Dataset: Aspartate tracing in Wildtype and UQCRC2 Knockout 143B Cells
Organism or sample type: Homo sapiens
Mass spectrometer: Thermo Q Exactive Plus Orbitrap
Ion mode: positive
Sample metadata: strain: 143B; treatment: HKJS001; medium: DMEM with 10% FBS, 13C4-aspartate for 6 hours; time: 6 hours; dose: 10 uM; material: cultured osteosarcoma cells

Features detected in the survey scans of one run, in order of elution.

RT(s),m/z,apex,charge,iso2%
108,749.622,1.7e5,-,-
108,114.063,7.1e4,-,-
108,167.107,7.1e4,-,-
108,288.253,6.8e4,-,-
108,181.122,6.5e4,-,-
108,324.216,6.3e4,-,-
108,149.096,6.2e4,-,-
109,255.159,2.4e5,-,-
109,109.101,1.5e5,-,-
109,121.101,1.3e5,-,-
109,193.159,1.1e5,-,-
109,195.138,8.9e4,-,-
109,127.123,7.6e4,-,-
109,249.185,7.1e4,-,-
109,211.169,6.5e4,-,-
109,367.132,6.5e4,-,-
109,135.117,6.4e4,-,-
109,850.666,6.2e4,-,-
109,183.075,6.0e4,-,-
109,156.050,5.8e4,-,-
109,151.112,5.7e4,-,-
111,300.216,2.4e5,-,-
111,774.634,2.4e5,1,-
111,97.065,1.7e5,-,-
111,219.122,1.3e5,-,-
111,169.086,8.8e4,-,-
111,279.231,6.9e4,-,-
111,212.105,6.0e4,-,-
111,404.206,5.8e4,-,-
111,217.107,4.4e4,-,-
112,272.131,1.3e5,-,-
112,107.086,8.9e4,-,-
112,111.081,8.3e4,-,-
112,564.358,7.3e4,-,-
112,109.065,7.0e4,-,-
112,131.070,5.6e4,-,-
114,95.086,1.8e5,-,-
114,282.279,1.0e5,-,-
114,364.233,1.0e5,-,-
114,115.075,8.4e4,-,-
